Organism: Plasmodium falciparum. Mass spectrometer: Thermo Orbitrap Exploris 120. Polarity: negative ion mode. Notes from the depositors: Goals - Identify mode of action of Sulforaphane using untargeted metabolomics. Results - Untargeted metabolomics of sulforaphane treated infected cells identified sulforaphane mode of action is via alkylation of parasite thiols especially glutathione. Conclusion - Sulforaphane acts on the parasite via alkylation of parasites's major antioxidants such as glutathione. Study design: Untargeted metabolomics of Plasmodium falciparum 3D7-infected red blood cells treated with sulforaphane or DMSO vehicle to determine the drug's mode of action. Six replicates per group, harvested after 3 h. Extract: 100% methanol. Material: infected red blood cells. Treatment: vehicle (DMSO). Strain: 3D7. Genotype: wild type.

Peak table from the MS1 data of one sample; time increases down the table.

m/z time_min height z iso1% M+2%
741.496 13.66 2.1e5 1 28 -
166.984 13.66 1.5e5 - - -
230.530 13.66 1.3e5 - - -
370.890 13.66 9.1e4 - - -
399.250 13.68 8.7e4 - - -
436.862 13.68 7.4e4 - - -
300.885 13.68 7.1e4 - - -
715.470 13.70 1.3e5 1 50 -
626.052 13.70 1.1e5 - - -
99.009 13.70 7.0e4 - - -
533.253 13.70 6.2e4 - - -
604.070 13.71 4.4e5 - - -
713.474 13.71 3.9e5 - - -
535.290 13.71 3.1e5 1 26 -
490.306 13.71 2.8e5 - - -
330.898 13.71 1.9e5 - - -
428.875 13.71 1.0e5 - - -
260.892 13.71 8.2e4 - - -
292.203 13.71 7.5e4 - - -
352.880 13.71 7.4e4 - - -
301.531 13.71 6.5e4 - - -
648.034 13.71 6.5e4 - - -
392.872 13.71 6.4e4 - - -
134.895 13.73 8.2e4 - - -
117.929 13.73 7.6e4 - - -
286.934 13.74 4.9e5 - - -
308.916 13.74 2.9e5 - - -
264.899 13.74 1.1e5 - - -
569.265 13.76 8.0e5 1 27 6
173.009 13.76 8.0e5 - - -
450.857 13.76 9.0e4 - - -
605.074 13.76 8.7e4 - - -
647.242 13.76 7.9e4 - - -
300.875 13.76 7.0e4 - - -
370.863 13.76 6.6e4 - - -
191.020 13.77 3.7e5 - - -
406.893 13.77 1.3e5 - - -
330.871 13.77 6.5e4 - - -
115.004 13.79 2.5e5 - - -
547.317 13.79 9.1e4 - - -
291.200 13.80 4.1e5 - - -
171.030 13.80 2.0e5 - - -
448.230 13.80 8.0e4 - - -
199.969 13.82 1.9e5 - - -
585.351 13.82 1.0e5 1 40 -
384.911 13.82 9.2e4 - - -
537.287 13.82 8.7e4 - - -
219.051 13.82 6.6e4 - - -
277.184 13.83 5.8e5 1 15 5
175.025 13.83 5.2e5 1 6 -
743.537 13.83 3.6e5 1 51 -
78.959 13.83 1.9e5 - - -
422.087 13.83 1.5e5 - - -
157.014 13.83 7.3e4 - - -
548.312 13.83 7.1e4 - - -
127.040 13.83 6.4e4 - - -
129.019 13.85 5.8e5 - - -
729.521 13.85 5.7e5 1 47 -
541.324 13.85 3.9e5 1 30 -
757.552 13.85 1.5e5 1 45 -
224.906 13.85 1.5e5 - - -
260.883 13.85 1.1e5 - - -
272.883 13.86 1.7e5 - - -
85.029 13.86 1.6e5 - - -
196.895 13.88 2.4e5 - - -
274.872 13.88 1.4e5 - - -
238.901 13.88 1.3e5 - - -
428.132 13.88 8.2e4 2 61 -
284.911 13.88 7.6e4 - - -
171.910 13.88 7.1e4 - - -
184.986 13.89 2.6e5 - - -
324.919 13.89 1.7e5 - - -
158.934 13.89 1.5e5 - - -
406.883 13.89 1.4e5 - - -
82.954 13.89 9.9e4 - - -
358.850 13.89 7.8e4 - - -
282.953 13.91 5.9e5 - - -
384.901 13.91 2.7e5 - - -
336.868 13.91 1.7e5 - - -
402.046 13.91 1.6e5 - - -
260.873 13.91 1.5e5 - - -
484.205 13.91 1.4e5 - - -
218.905 13.91 1.0e5 - - -
238.891 13.92 2.1e5 - - -
456.808 13.92 1.5e5 - - -
166.975 13.92 1.2e5 - - -
254.904 13.92 1.1e5 - - -
265.955 13.92 8.3e4 - - -
391.143 13.92 7.5e4 - - -
98.956 13.94 6.2e5 - - -
336.859 13.94 4.2e5 - - -
252.915 13.94 2.6e5 - - -
196.885 13.94 2.5e5 - - -
195.927 13.94 2.1e5 - - -
482.869 13.94 1.3e5 - - -
504.850 13.94 1.2e5 - - -
143.916 13.94 1.1e5 - - -
97.959 13.94 9.0e4 - - -
175.937 13.94 7.1e4 - - -
456.818 13.94 6.5e4 - - -
338.854 13.94 6.3e4 - - -
362.919 13.95 6.0e5 - - -
118.942 13.95 3.3e5 - - -
470.190 13.95 1.5e5 - - -
358.841 13.95 1.3e5 - - -
472.782 13.95 1.1e5 - - -
246.976 13.95 9.1e4 - - -
134.865 13.95 8.3e4 - - -
314.877 13.95 8.1e4 - - -
389.167 13.95 7.5e4 - - -
176.917 13.95 7.5e4 - - -
103.999 13.95 6.3e4 - - -
138.971 13.97 5.7e5 - - -
352.833 13.97 1.9e5 - - -
132.868 13.97 1.3e5 - - -
259.839 13.97 1.2e5 - - -
375.152 13.97 1.0e5 - - -
384.046 13.97 8.5e4 - - -
254.894 13.97 7.5e4 - - -
270.925 13.98 9.0e4 - - -
194.921 13.98 8.6e4 - - -
374.815 13.98 6.9e4 - - -
775.465 14.00 6.7e5 1 37 -
469.186 14.00 6.5e5 - - -
483.202 14.00 6.0e5 - - -
232.883 14.00 3.8e5 - - -
194.937 14.00 2.9e5 - - -
254.865 14.00 1.2e5 - - -
276.847 14.00 1.0e5 - - -
152.986 14.00 9.7e4 - - -
168.981 14.00 9.6e4 - - -
174.908 14.02 1.2e5 - - -
240.880 14.02 9.3e4 - - -
352.842 14.02 8.9e4 - - -
170.997 14.02 8.6e4 - - -
254.875 14.02 7.8e4 - - -
292.821 14.02 6.9e4 - - -
149.009 14.03 4.6e5 - - -
591.307 14.03 8.1e4 - - -
422.857 14.03 7.9e4 - - -
400.875 14.03 7.9e4 - - -
103.004 14.03 7.6e4 - - -
232.893 14.03 6.3e4 - - -
111.009 14.05 5.4e5 - - -
541.324 14.05 1.5e5 1 27 -
205.035 14.05 1.2e5 - - -
71.014 14.05 1.2e5 - - -
256.854 14.05 8.9e4 - - -
187.025 14.05 6.4e4 - - -
165.019 14.06 5.3e5 - - -
171.030 14.06 1.4e5 - - -
134.916 14.06 1.2e5 - - -
147.030 14.06 1.0e5 - - -
448.230 14.06 9.2e4 - - -
585.351 14.06 8.9e4 - - -
537.287 14.06 7.5e4 1 33 -
203.056 14.06 6.7e4 - - -
116.929 14.08 3.4e5 - - -
569.265 14.08 3.0e5 1 30 -
535.290 14.08 2.4e5 - - -
302.908 14.08 2.1e5 - - -
172.958 14.08 1.0e5 - - -
138.941 14.08 9.7e4 - - -
173.045 14.08 8.1e4 - - -
740.499 14.09 4.0e5 1 40 8
98.967 14.09 1.2e5 - - -
204.913 14.09 9.3e4 - - -
324.890 14.09 8.9e4 - - -
713.474 14.11 3.6e5 1 40 34
559.940 14.11 1.6e5 - - -
260.880 14.11 1.3e5 - - -
320.978 14.11 1.2e5 - - -
256.864 14.11 1.0e5 - - -
543.953 14.12 1.2e5 1 28 -
154.062 14.12 1.2e5 - - -
340.864 14.12 1.1e5 - - -
342.825 14.14 1.2e5 - - -
312.830 14.14 7.1e4 - - -
442.017 14.14 6.7e4 - - -
187.061 14.14 6.4e4 - - -
220.887 14.15 3.7e5 - - -
597.896 14.15 8.0e4 - - -
427.124 14.15 7.1e4 - - -
480.737 14.17 7.6e4 - - -
398.792 14.17 7.3e4 - - -
276.854 14.18 3.5e5 - - -
358.799 14.18 2.6e5 - - -
116.929 14.18 2.2e5 - - -
272.838 14.18 1.4e5 - - -
190.892 14.18 8.4e4 - - -
278.852 14.18 6.5e4 - - -
458.756 14.20 7.1e4 - - -
416.764 14.20 6.5e4 - - -
328.804 14.21 8.9e4 - - -
360.797 14.21 6.6e4 - - -
414.766 14.23 1.5e5 - - -
596.668 14.23 7.7e4 - - -
496.712 14.24 1.6e5 - - -
498.710 14.24 7.7e4 - - -
410.750 14.26 8.0e4 - - -
634.624 14.29 8.9e4 - - -
548.662 14.29 6.8e4 - - -
453.336 14.30 3.6e5 - - -
451.308 14.33 6.9e4 - - -
874.555 14.37 9.1e4 - - -
514.683 14.38 3.3e5 - - -
725.619 14.38 8.0e4 - - -
399.250 14.40 1.1e5 - - -
888.466 14.41 1.3e5 1 22 -
141.974 14.41 1.2e5 - - -
844.554 14.41 9.3e4 - - -
990.420 14.41 8.0e4 - - -
1028.376 14.41 7.8e4 - - -
739.498 14.43 7.9e5 - - -
674.642 14.43 2.8e5 1 33 -
476.727 14.43 1.9e5 - - -
121.041 14.43 1.6e5 - - -
156.913 14.43 1.5e5 - - -
119.002 14.43 1.3e5 - - -
525.707 14.43 9.9e4 - - -
693.620 14.43 9.5e4 - - -
645.640 14.43 9.4e4 - - -
638.684 14.43 9.3e4 - - -
392.784 14.43 9.1e4 - - -
813.554 14.43 7.9e4 - - -
240.857 14.43 7.3e4 - - -
782.553 14.43 6.9e4 - - -
512.685 14.44 6.6e5 - - -
338.815 14.44 2.8e5 - - -
438.772 14.44 1.9e5 - - -
172.926 14.44 1.8e5 - - -
914.509 14.44 9.4e4 - - -
593.663 14.44 8.4e4 - - -
260.906 14.44 8.4e4 - - -
732.575 14.44 8.1e4 - - -
398.818 14.44 7.3e4 - - -
595.662 14.44 6.7e4 - - -
298.190 14.44 6.3e4 - - -
430.740 14.46 6.3e5 - - -
294.826 14.46 4.8e5 - - -
474.730 14.46 4.3e5 - - -
216.916 14.46 3.1e5 - - -
574.686 14.46 3.0e5 1 46 52
712.598 14.46 2.5e5 - - -
74.968 14.46 1.7e5 - - -
752.552 14.46 1.5e5 1 23 -
750.554 14.46 1.5e5 - - -
538.728 14.46 1.3e5 - - -
736.643 14.46 9.0e4 - - -
926.421 14.46 7.5e4 - - -
130.975 14.46 7.1e4 - - -
1026.378 14.46 6.8e4 - - -
733.574 14.46 6.3e4 - - -
676.641 14.47 2.0e5 - - -
568.652 14.47 1.4e5 - - -
850.510 14.47 1.2e5 1 43 96
774.598 14.47 1.2e5 1 50 -
625.663 14.47 1.2e5 1 44 -
298.862 14.47 1.2e5 - - -
788.509 14.47 1.2e5 - - -
210.882 14.47 1.1e5 - - -
524.708 14.47 9.8e4 - - -
695.618 14.47 9.1e4 - - -
763.575 14.47 7.2e4 - - -
436.774 14.49 5.5e5 1 7 -
612.642 14.49 3.9e5 1 17 58
652.596 14.49 1.6e5 - - -
594.663 14.49 1.4e5 - - -
814.553 14.49 1.3e5 - - -
320.062 14.49 1.3e5 - - -
694.619 14.49 1.2e5 - - -
643.641 14.49 1.1e5 - - -
794.575 14.49 8.5e4 1 66 -
536.730 14.50 2.7e5 - - -
224.166 14.50 1.4e5 - - -
713.597 14.50 1.1e5 - - -
928.420 14.50 8.5e4 - - -
790.508 14.50 8.1e4 - - -
516.681 14.50 8.0e4 - - -
762.577 14.50 6.5e4 - - -
650.598 14.52 2.3e5 - - -
679.504 14.52 2.3e5 1 20 -
254.872 14.52 1.4e5 - - -
890.464 14.52 1.3e5 - - -
644.641 14.52 1.2e5 - - -
776.597 14.52 8.3e4 - - -
97.984 14.53 2.2e5 - - -
162.947 14.53 1.8e5 - - -
812.554 14.53 1.4e5 - - -
744.597 14.53 1.1e5 1 73 -
75.278 14.53 1.0e5 - - -
663.619 14.53 1.0e5 1 62 -
570.650 14.53 8.6e4 - - -
376.771 14.55 4.4e5 - - -
514.334 14.55 3.3e5 - - -
432.738 14.55 2.6e5 - - -
636.687 14.55 1.9e5 - - -
714.596 14.55 1.8e5 - - -
912.511 14.55 8.1e4 - - -
662.619 14.55 7.4e4 - - -
93.020 14.55 6.9e4 - - -
624.664 14.61 8.6e4 - - -
226.164 14.62 3.3e5 1 11 -
121.041 14.67 1.4e5 - - -
451.308 14.67 6.4e4 - - -
116.928 14.69 8.3e4 - - -
498.710 14.76 7.0e4 - - -
358.799 14.81 2.2e5 - - -
414.766 14.81 1.3e5 - - -
360.797 14.81 7.5e4 - - -
278.852 14.84 6.4e4 - - -
220.887 14.85 3.0e5 - - -
254.863 14.85 9.7e4 - - -
342.825 14.85 7.0e4 - - -
195.906 14.88 4.0e5 - - -
143.916 14.90 7.9e4 - - -
260.880 14.91 9.4e4 - - -
172.917 14.91 7.5e4 - - -
191.020 14.94 4.3e5 - - -
611.403 14.94 1.0e5 - - -
535.290 14.96 1.4e5 - - -
195.051 14.96 6.7e4 - - -
281.108 14.99 7.4e4 - - -
238.889 14.99 7.3e4 - - -
204.913 15.01 6.4e4 - - -
386.238 15.02 3.4e5 1 11 -
154.947 15.02 9.8e4 - - -
729.521 15.02 8.0e4 - - -
195.906 15.05 6.3e5 - - -
117.929 15.05 3.3e5 - - -
272.883 15.05 1.2e5 - - -
118.918 15.05 6.7e4 - - -
165.019 15.08 5.8e5 - - -
172.958 15.08 5.7e5 - - -
166.984 15.08 2.6e5 - - -
547.317 15.08 8.2e4 - - -
116.929 15.11 7.9e5 - - -
165.041 15.13 1.5e5 - - -
478.791 15.13 1.0e5 - - -
548.312 15.13 8.4e4 1 39 -
398.824 15.14 1.5e5 - - -
173.045 15.16 1.1e5 - - -
82.954 15.16 8.1e4 - - -
261.138 15.16 6.7e4 - - -
74.994 15.17 1.3e5 - - -
356.814 15.19 9.7e4 - - -
448.230 15.19 6.5e4 - - -
196.976 15.21 1.3e5 - - -
438.817 15.21 8.0e4 - - -
340.840 15.22 3.1e5 - - -
175.025 15.22 9.1e4 - - -
210.992 15.22 8.5e4 - - -
362.822 15.22 7.0e4 - - -
165.041 15.24 1.4e5 - - -
147.030 15.24 1.1e5 - - -
203.056 15.25 8.1e4 - - -
171.030 15.25 7.9e4 - - -
286.934 15.25 6.8e4 - - -
131.083 15.28 2.4e5 - - -
263.097 15.31 9.4e4 - - -
569.265 15.33 5.4e5 1 34 5
131.083 15.33 3.0e5 - - -
272.883 15.36 1.8e5 - - -
117.929 15.39 1.9e5 - - -
114.934 15.39 7.0e4 - - -
173.009 15.39 6.8e4 - - -
196.976 15.40 2.2e5 - - -
216.854 15.40 6.6e4 - - -
196.895 15.42 4.6e5 - - -
192.911 15.42 1.5e5 - - -
238.885 15.42 1.3e5 - - -
252.915 15.42 1.0e5 - - -
469.186 15.42 9.3e4 - - -
196.885 15.42 8.9e4 - - -
298.829 15.42 8.9e4 - - -
138.971 15.42 8.9e4 - - -
134.895 15.42 8.6e4 - - -
274.872 15.44 2.6e5 - - -
143.916 15.44 2.0e5 - - -
282.856 15.44 1.6e5 - - -
338.817 15.44 1.6e5 - - -
268.856 15.44 1.4e5 - - -
522.755 15.44 1.3e5 - - -
376.836 15.44 1.2e5 - - -
576.768 15.44 1.1e5 - - -
194.927 15.44 1.1e5 - - -
210.992 15.44 8.0e4 - - -
152.986 15.44 7.9e4 - - -
146.921 15.44 7.2e4 - - -
196.903 15.44 7.0e4 - - -
374.815 15.44 6.9e4 - - -
78.959 15.44 6.8e4 - - -
549.296 15.45 4.6e5 1 29 -
500.772 15.45 4.0e5 - - -
298.858 15.45 3.5e5 - - -
276.847 15.45 2.5e5 - - -
249.876 15.45 2.3e5 2 18 -
257.865 15.45 2.0e5 - - -
394.846 15.45 1.7e5 - - -
118.942 15.45 1.6e5 - - -
